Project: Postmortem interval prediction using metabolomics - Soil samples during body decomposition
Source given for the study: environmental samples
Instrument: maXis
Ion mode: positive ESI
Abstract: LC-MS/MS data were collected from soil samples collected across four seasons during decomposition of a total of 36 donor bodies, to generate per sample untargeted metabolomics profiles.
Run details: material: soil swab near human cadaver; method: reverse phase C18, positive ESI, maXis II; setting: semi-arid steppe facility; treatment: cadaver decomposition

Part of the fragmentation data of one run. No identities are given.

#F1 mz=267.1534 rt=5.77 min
97.098 ... 0.19, 123.071 ... 0.17, 149.095 ... 0.13, 151.074 ... 0.14, 186.124 ... 0.13, 215.161 ... 0.17, 223.226 ... 0.19, 224.116 ... 0.11, 225.184 ... 0.09, 231.215 ... 0.12, 245.096 ... 0.14, 251.212 ... 0.19, 267.157 ... 1.00

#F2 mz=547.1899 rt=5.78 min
99.042 ... 0.03, 167.110 ... 0.02, 183.111 ... 0.03, 185.120 ... 0.04, 213.124 ... 0.02, 223.165 ... 0.04, 227.124 ... 0.04, 230.152 ... 0.03, 231.121 ... 0.02, 233.053 ... 0.02, 233.072 ... 0.04, 247.128 ... 0.03, 253.151 ... 0.03, 267.167 ... 0.03, 293.204 ... 0.03, 334.212 ... 0.03, 335.177 ... 0.04, 335.216 ... 0.03, 337.015 ... 0.03, 337.044 ... 0.11, 337.103 ... 1.00, 338.113 ... 0.26, 339.106 ... 0.05, 347.104 ... 0.03, 360.237 ... 0.03, 368.810 ... 0.03, 393.198 ... 0.03, 467.234 ... 0.03, 527.339 ... 0.05, 529.273 ... 0.03, 544.246 ... 0.02, 544.312 ... 0.04, 545.174 ... 0.03, 545.250 ... 0.04, 545.316 ... 0.04, 545.351 ... 0.06

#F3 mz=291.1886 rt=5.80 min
140.107 ... 0.15, 171.128 ... 0.05, 179.138 ... 0.13, 183.120 ... 0.05, 193.125 ... 0.17, 201.076 ... 0.11, 227.181 ... 0.10, 234.070 ... 0.13, 255.239 ... 0.12, 273.183 ... 0.20, 277.206 ... 0.06, 291.193 ... 1.00

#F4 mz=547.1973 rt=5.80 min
95.084 ... 0.04, 109.102 ... 0.04, 115.964 ... 0.05, 143.058 ... 0.06, 151.078 ... 0.03, 153.086 ... 0.04, 163.076 ... 0.04, 179.102 ... 0.05, 181.161 ... 0.04, 233.077 ... 0.22, 233.116 ... 0.04, 234.080 ... 0.05, 237.986 ... 0.03, 245.134 ... 0.04, 261.114 ... 0.12, 261.163 ... 0.04, 277.216 ... 0.03, 281.203 ... 0.04, 293.194 ... 0.04, 297.110 ... 0.04, 313.272 ... 0.03, 335.212 ... 0.05, 337.103 ... 1.00, 338.066 ... 0.09, 338.109 ... 0.28, 339.111 ... 0.05, 357.210 ... 0.04, 405.230 ... 0.04, 429.235 ... 0.04, 511.368 ... 0.05, 527.332 ... 0.03, 528.348 ... 0.04, 529.304 ... 0.03, 545.280 ... 0.04, 545.329 ... 0.06, 545.369 ... 0.07

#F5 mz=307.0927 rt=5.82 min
163.075 ... 0.46, 165.086 ... 0.53, 179.107 ... 0.53, 179.128 ... 0.52, 193.107 ... 0.31, 197.198 ... 0.40, 221.110 ... 0.11, 244.194 ... 0.46, 259.087 ... 0.63, 272.210 ... 0.35, 290.209 ... 0.19, 290.254 ... 0.20, 291.159 ... 0.27, 291.196 ... 1.00, 293.920 ... 0.49, 305.242 ... 0.38

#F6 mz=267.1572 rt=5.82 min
95.087 ... 1.00, 137.002 ... 0.27, 139.107 ... 0.21, 149.096 ... 0.24, 161.091 ... 0.24, 171.103 ... 0.30, 175.115 ... 0.19, 223.129 ... 0.24, 223.197 ... 0.27, 242.060 ... 0.26, 249.056 ... 0.14, 251.172 ... 0.12, 251.209 ... 0.39

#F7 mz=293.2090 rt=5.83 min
137.101 ... 0.42, 151.105 ... 0.12, 157.077 ... 0.29, 163.071 ... 0.18, 163.105 ... 0.34, 165.090 ... 0.18, 183.083 ... 0.30, 193.144 ... 0.24, 196.134 ... 0.18, 233.079 ... 0.30, 233.172 ... 0.18, 247.214 ... 0.23, 248.213 ... 0.23, 253.090 ... 0.19, 260.025 ... 0.23, 275.166 ... 0.34, 275.207 ... 0.43, 275.236 ... 0.25, 277.216 ... 0.28, 291.169 ... 0.56, 291.196 ... 1.00

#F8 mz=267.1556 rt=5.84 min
97.103 ... 0.75, 111.088 ... 1.00, 168.101 ... 0.24, 203.146 ... 0.62, 205.117 ... 0.55, 231.217 ... 0.44, 232.187 ... 0.73

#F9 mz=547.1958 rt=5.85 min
98.064 ... 0.02, 111.012 ... 0.03, 140.121 ... 0.03, 172.137 ... 0.03, 179.099 ... 0.02, 205.086 ... 0.03, 209.123 ... 0.03, 213.113 ... 0.04, 219.139 ... 0.03, 233.073 ... 0.14, 247.097 ... 0.03, 253.109 ... 0.03, 261.105 ... 0.10, 265.143 ... 0.03, 267.136 ... 0.04, 293.188 ... 0.03, 293.216 ... 0.04, 309.190 ... 0.04, 337.101 ... 1.00, 337.997 ... 0.04, 338.103 ... 0.29, 339.111 ... 0.04, 365.150 ... 0.05, 373.226 ... 0.03, 374.158 ... 0.03, 387.232 ... 0.04, 402.153 ... 0.03, 415.234 ... 0.02, 427.161 ... 0.04, 467.254 ... 0.03, 473.306 ... 0.03, 493.373 ... 0.03, 513.389 ... 0.04, 526.347 ... 0.05, 526.951 ... 0.03, 545.346 ... 0.07

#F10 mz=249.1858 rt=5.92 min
125.092 ... 0.84, 139.075 ... 1.00

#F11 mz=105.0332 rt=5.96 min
88.512 ... 0.07, 105.034 ... 1.00

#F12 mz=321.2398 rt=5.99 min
97.102 ... 0.12, 105.069 ... 0.10, 155.100 ... 0.09, 166.089 ... 0.08, 231.102 ... 0.07, 269.169 ... 0.11, 276.207 ... 0.09, 281.222 ... 0.07, 304.257 ... 0.11, 305.260 ... 0.09, 305.380 ... 0.02, 319.197 ... 0.08, 319.235 ... 0.25, 321.238 ... 1.00

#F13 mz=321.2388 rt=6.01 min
208.093 ... 0.12, 235.189 ... 0.13, 262.043 ... 0.23, 274.113 ... 0.15, 281.216 ... 0.11, 297.099 ... 0.08, 297.122 ... 0.09, 305.241 ... 0.12, 319.181 ... 0.21, 319.230 ... 0.55, 319.291 ... 0.09, 321.236 ... 1.00

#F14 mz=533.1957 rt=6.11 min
105.032 ... 0.25, 133.066 ... 0.16, 149.060 ... 0.47, 160.993 ... 0.38, 163.072 ... 1.00, 164.078 ... 0.24, 167.111 ... 0.10, 178.978 ... 0.17, 201.151 ... 0.12, 227.122 ... 0.10, 229.142 ... 0.10, 233.083 ... 0.17, 236.143 ... 0.12, 259.155 ... 0.11, 264.226 ... 0.10, 291.180 ... 0.11, 295.082 ... 0.10, 301.093 ... 0.15, 310.200 ... 0.10, 351.113 ... 0.18, 351.147 ... 0.14, 362.068 ... 0.13, 362.132 ... 0.50, 363.128 ... 0.12, 381.096 ... 0.19, 399.099 ... 0.34, 497.341 ... 0.20, 503.121 ... 0.44, 504.138 ... 0.23, 514.360 ... 0.12, 515.381 ... 0.10, 521.155 ... 0.17, 522.124 ... 0.13, 531.238 ... 0.12, 531.303 ... 0.25, 531.341 ... 0.34

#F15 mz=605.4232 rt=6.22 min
85.090 ... 0.02, 95.088 ... 0.03, 133.075 ... 0.02, 133.085 ... 0.03, 141.821 ... 0.02, 173.097 ... 0.03, 197.127 ... 0.02, 207.037 ... 0.02, 210.115 ... 0.02, 217.117 ... 0.02, 221.140 ... 0.03, 232.130 ... 0.03, 261.094 ... 0.03, 261.113 ... 0.03, 267.148 ... 0.03, 305.177 ... 0.04, 306.217 ... 0.02, 307.223 ... 0.04, 319.217 ... 0.03, 321.234 ... 0.03, 337.086 ... 0.05, 365.136 ... 0.14, 366.081 ... 0.02, 366.133 ... 0.05, 407.200 ... 0.03, 409.346 ... 0.02, 427.350 ... 0.02, 507.307 ... 0.03, 523.269 ... 0.02, 563.292 ... 0.02, 589.409 ... 0.03, 589.444 ... 0.02, 603.300 ... 0.02, 603.377 ... 0.04, 603.399 ... 0.04, 605.424 ... 1.00

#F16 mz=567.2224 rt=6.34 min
110.066 ... 0.03, 133.088 ... 0.02, 165.127 ... 0.04, 218.046 ... 0.03, 227.111 ... 0.02, 241.115 ... 0.02, 242.221 ... 0.04, 254.224 ... 0.03, 269.123 ... 0.04, 271.150 ... 0.04, 283.179 ... 0.03, 287.123 ... 0.02, 293.137 ... 0.03, 312.178 ... 0.03, 323.261 ... 0.02, 333.228 ... 0.03, 337.274 ... 0.02, 347.066 ... 0.04, 347.115 ... 0.10, 348.064 ... 0.03, 348.102 ... 0.04, 354.235 ... 0.02, 366.118 ... 0.02, 395.219 ... 0.03, 445.169 ... 0.09, 506.359 ... 0.03, 531.307 ... 0.03, 547.281 ... 0.03, 558.466 ... 0.03, 563.859 ... 0.03, 564.405 ... 0.04, 565.196 ... 0.02, 565.242 ... 0.03, 565.340 ... 0.12, 565.380 ... 0.04, 567.220 ... 1.00

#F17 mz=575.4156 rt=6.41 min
89.064 ... 0.02, 99.120 ... 0.02, 133.053 ... 0.02, 133.085 ... 0.02, 167.108 ... 0.03, 223.138 ... 0.02, 228.245 ... 0.02, 232.121 ... 0.03, 233.088 ... 0.03, 234.094 ... 0.02, 249.114 ... 0.03, 261.070 ... 0.02, 261.110 ... 0.09, 282.156 ... 0.02, 315.218 ... 0.02, 319.183 ... 0.02, 333.196 ... 0.03, 337.100 ... 0.17, 338.092 ... 0.04, 345.242 ... 0.02, 365.069 ... 0.02, 365.133 ... 0.22, 366.138 ... 0.07, 367.160 ... 0.02, 375.200 ... 0.02, 377.206 ... 0.02, 379.217 ... 0.02, 413.339 ... 0.02, 419.227 ... 0.03, 572.475 ... 0.02, 573.235 ... 0.02, 573.304 ... 0.03, 573.336 ... 0.05, 573.404 ... 0.20, 573.463 ... 0.02, 575.410 ... 1.00

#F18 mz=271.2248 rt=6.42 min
109.084 ... 0.07, 142.078 ... 0.18, 153.875 ... 0.07, 211.208 ... 0.35, 217.191 ... 0.18, 225.200 ... 0.35, 225.227 ... 0.13, 226.203 ... 0.15, 226.222 ... 0.14, 229.213 ... 0.13, 235.185 ... 0.24, 253.155 ... 0.24, 253.212 ... 1.00, 254.185 ... 0.21

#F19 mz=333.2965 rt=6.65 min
83.095 ... 0.14, 85.097 ... 0.13, 89.036 ... 0.08, 89.064 ... 0.11, 90.057 ... 0.11, 107.071 ... 0.40, 113.105 ... 0.17, 122.097 ... 0.03, 133.086 ... 0.23, 134.088 ... 0.16, 149.055 ... 0.35, 151.097 ... 0.89, 152.076 ... 0.11, 152.093 ... 0.08, 169.100 ... 0.11, 183.165 ... 0.09, 229.032 ... 0.10, 233.087 ... 0.10, 267.271 ... 0.09, 271.234 ... 0.10, 283.218 ... 0.11, 319.266 ... 0.07, 327.188 ... 0.04, 331.144 ... 0.09, 333.295 ... 1.00

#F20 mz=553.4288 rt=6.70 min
89.060 ... 0.15, 90.063 ... 0.03, 99.047 ... 0.03, 99.111 ... 0.06, 111.119 ... 0.03, 113.137 ... 0.05, 133.043 ... 0.03, 133.063 ... 0.09, 133.084 ... 0.57, 134.084 ... 0.04, 177.108 ... 0.33, 178.116 ... 0.07, 181.201 ... 0.05, 183.210 ... 0.09, 185.091 ... 0.03, 221.137 ... 0.10, 227.237 ... 0.03, 265.148 ... 0.03, 265.180 ... 0.03, 271.261 ... 0.21, 272.266 ... 0.03, 283.170 ... 0.09, 309.190 ... 0.08, 315.293 ... 0.13, 327.208 ... 0.10, 328.185 ... 0.03, 371.222 ... 0.33, 372.235 ... 0.14, 421.333 ... 0.03, 465.351 ... 0.04, 465.382 ... 0.03, 490.321 ... 0.03, 509.403 ... 0.06, 551.291 ... 0.04, 551.327 ... 0.05, 553.421 ... 1.00

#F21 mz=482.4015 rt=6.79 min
85.105 ... 0.09, 125.135 ... 0.08, 133.092 ... 0.11, 147.110 ... 0.10, 163.093 ... 0.08, 167.115 ... 0.10, 177.112 ... 0.21, 178.109 ... 0.17, 191.094 ... 0.07, 221.136 ... 0.09, 233.154 ... 0.08, 237.153 ... 0.08, 266.168 ... 0.11, 271.268 ... 0.09, 279.125 ... 0.07, 283.174 ... 0.66, 284.182 ... 0.09, 293.247 ... 0.10, 297.091 ... 0.10, 299.249 ... 0.08, 315.278 ... 0.08, 340.306 ... 0.10, 349.290 ... 0.07, 377.283 ... 0.07, 421.312 ... 0.08, 443.330 ... 0.08, 445.353 ... 0.15, 465.239 ... 0.08, 465.289 ... 0.12, 465.377 ... 1.00, 466.340 ... 0.20, 466.375 ... 0.43, 467.369 ... 0.08, 468.107 ... 0.07, 480.270 ... 0.07, 480.371 ... 0.08

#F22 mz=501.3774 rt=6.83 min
109.066 ... 0.76, 113.072 ... 0.72, 175.133 ... 0.78, 178.102 ... 0.48, 189.111 ... 0.71, 225.020 ... 0.57, 239.058 ... 0.50, 249.183 ... 0.53, 259.054 ... 0.58, 262.113 ... 0.50, 265.138 ... 0.41, 277.214 ... 0.44, 295.228 ... 0.49, 319.128 ... 0.57, 331.148 ... 0.53, 336.297 ... 0.54, 337.320 ... 0.64, 351.105 ... 0.53, 351.259 ... 0.42, 394.266 ... 0.46, 395.251 ... 0.56, 425.324 ... 0.47, 439.314 ... 0.66, 443.320 ... 0.61, 445.350 ... 0.53, 459.290 ... 0.81, 464.339 ... 0.57, 481.314 ... 0.42, 482.386 ... 0.41, 485.333 ... 0.47, 488.267 ... 0.70, 498.217 ... 0.50, 498.359 ... 0.66, 499.290 ... 0.72, 499.330 ... 0.63, 499.365 ... 1.00

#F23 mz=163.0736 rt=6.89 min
105.031 ... 1.00

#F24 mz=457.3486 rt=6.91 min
95.092 ... 0.03, 115.075 ... 0.03, 141.091 ... 0.02, 141.120 ... 0.02, 158.108 ... 0.02, 163.113 ... 0.02, 165.089 ... 0.02, 177.119 ... 0.02, 178.961 ... 0.02, 187.146 ... 0.02, 207.176 ... 0.06, 209.132 ... 0.03, 216.130 ... 0.02, 223.110 ... 0.02, 227.187 ... 0.02, 233.130 ... 0.02, 241.117 ... 0.03, 248.176 ... 0.02, 263.173 ... 0.02, 269.064 ... 0.02, 283.119 ... 0.02, 297.201 ... 0.02, 298.185 ... 0.02, 357.237 ... 0.03, 359.248 ... 0.03, 386.263 ... 0.02, 399.276 ... 0.02, 400.200 ... 0.02, 423.389 ... 0.02, 437.355 ... 0.03, 439.345 ... 0.02, 439.387 ... 0.02, 441.317 ... 0.02, 449.325 ... 0.02, 455.339 ... 0.14, 457.350 ... 1.00

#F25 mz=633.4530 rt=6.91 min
93.049 ... 0.02, 95.093 ... 0.02, 131.073 ... 0.02, 141.167 ... 0.02, 143.069 ... 0.02, 176.067 ... 0.02, 179.123 ... 0.02, 209.150 ... 0.02, 255.228 ... 0.02, 263.096 ... 0.02, 263.993 ... 0.02, 297.206 ... 0.03, 311.219 ... 0.02, 312.258 ... 0.02, 333.231 ... 0.02, 337.109 ... 0.10, 337.146 ... 0.02, 338.099 ... 0.02, 347.179 ... 0.02, 365.182 ... 0.02, 443.289 ... 0.02, 443.316 ... 0.03, 450.232 ... 0.02, 455.343 ... 0.02, 499.278 ... 0.02, 519.301 ... 0.02, 567.229 ... 0.03, 584.709 ... 0.02, 613.416 ... 0.02, 616.680 ... 0.02, 619.338 ... 0.02, 630.238 ... 0.04, 630.415 ... 0.03, 631.257 ... 0.05, 631.409 ... 0.09, 633.454 ... 1.00

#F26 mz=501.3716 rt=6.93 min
107.081 ... 0.02, 135.116 ... 0.02, 137.127 ... 0.03, 169.124 ... 0.03, 177.095 ... 0.02, 183.095 ... 0.03, 189.083 ... 0.03, 191.183 ... 0.03, 195.113 ... 0.02, 212.066 ... 0.03, 227.119 ... 0.02, 231.178 ... 0.02, 233.197 ... 0.02, 239.232 ... 0.02, 244.049 ... 0.02, 261.108 ... 0.02, 272.216 ... 0.03, 273.180 ... 0.04, 333.104 ... 0.02, 346.253 ... 0.02, 347.194 ... 0.02, 355.021 ... 0.03, 357.367 ... 0.02, 439.284 ... 0.02, 442.215 ... 0.02, 443.250 ... 0.02, 443.312 ... 0.02, 457.238 ... 0.02, 457.336 ... 0.02, 473.568 ... 0.02, 483.324 ... 0.02, 498.282 ... 0.08, 499.252 ... 0.03, 499.281 ... 0.03, 499.370 ... 0.05, 501.372 ... 1.00

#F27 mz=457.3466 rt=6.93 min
80.049 ... 0.03, 96.070 ... 0.04, 109.105 ... 0.03, 125.028 ... 0.02, 127.080 ... 0.02, 143.073 ... 0.02, 158.066 ... 0.02, 165.048 ... 0.02, 173.124 ... 0.02, 179.062 ... 0.02, 181.161 ... 0.02, 211.206 ... 0.10, 212.210 ... 0.03, 229.182 ... 0.03, 229.219 ... 0.11, 230.210 ... 0.03, 237.243 ... 0.03, 247.162 ... 0.02, 247.221 ... 0.02, 255.231 ... 0.02, 265.247 ... 0.02, 281.132 ... 0.02, 293.223 ... 0.03, 297.246 ... 0.02, 327.129 ... 0.02, 327.188 ... 0.02, 335.249 ... 0.02, 339.273 ... 0.02, 355.262 ... 0.02, 371.290 ... 0.02, 392.332 ... 0.03, 419.247 ... 0.02, 437.281 ... 0.03, 437.321 ... 0.02, 455.333 ... 0.07, 457.345 ... 1.00

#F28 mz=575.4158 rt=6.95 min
97.062 ... 0.02, 133.081 ... 0.03, 221.180 ... 0.03, 233.083 ... 0.04, 251.132 ... 0.02, 261.061 ... 0.02, 261.109 ... 0.07, 262.097 ... 0.02, 267.148 ... 0.02, 312.275 ... 0.04, 333.211 ... 0.02, 337.104 ... 0.18, 338.081 ... 0.03, 338.119 ... 0.05, 339.121 ... 0.03, 365.126 ... 0.19, 366.124 ... 0.02, 366.153 ... 0.03, 367.117 ... 0.03, 394.348 ... 0.03, 397.299 ... 0.04, 397.344 ... 0.13, 398.345 ... 0.04, 401.229 ... 0.03, 411.366 ... 0.04, 413.372 ... 0.03, 415.291 ... 0.02, 417.195 ... 0.02, 461.362 ... 0.02, 477.270 ... 0.03, 526.980 ... 0.02, 573.173 ... 0.02, 573.330 ... 0.02, 573.367 ... 0.02, 573.413 ... 0.03, 575.407 ... 1.00

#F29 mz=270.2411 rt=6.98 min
85.105 ... 0.25, 95.088 ... 0.16, 103.076 ... 0.18, 123.116 ... 0.07, 135.109 ... 0.07, 139.112 ... 0.10, 193.202 ... 0.06, 211.150 ... 0.12, 211.200 ... 0.46, 212.205 ... 0.28, 213.048 ... 0.03, 217.200 ... 0.08, 227.825 ... 0.05, 229.076 ... 0.06, 229.150 ... 0.18, 229.213 ... 1.00, 230.224 ... 0.36, 235.193 ... 0.09, 237.202 ... 0.10, 247.171 ... 0.12, 247.228 ... 0.52, 248.223 ... 0.19, 252.194 ... 0.05, 253.168 ... 0.09, 268.162 ... 0.07, 270.237 ... 0.09

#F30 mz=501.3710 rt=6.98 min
109.098 ... 0.02, 133.045 ... 0.03, 135.031 ... 0.04, 175.085 ... 0.02, 177.122 ... 0.02, 184.110 ... 0.02, 185.100 ... 0.02, 192.100 ... 0.02, 207.089 ... 0.03, 207.109 ... 0.02, 213.148 ... 0.02, 227.101 ... 0.03, 235.114 ... 0.02, 241.085 ... 0.02, 251.144 ... 0.03, 261.087 ... 0.02, 293.210 ... 0.03, 296.230 ... 0.02, 303.229 ... 0.02, 314.255 ... 0.02, 337.094 ... 0.02, 343.185 ... 0.02, 346.233 ... 0.03, 365.125 ... 0.02, 443.270 ... 0.02, 443.315 ... 0.02, 445.349 ... 0.02, 457.340 ... 0.03, 481.393 ... 0.03, 484.340 ... 0.02, 485.305 ... 0.02, 486.339 ... 0.02, 498.325 ... 0.03, 499.294 ... 0.04, 499.355 ... 0.06, 501.368 ... 1.00
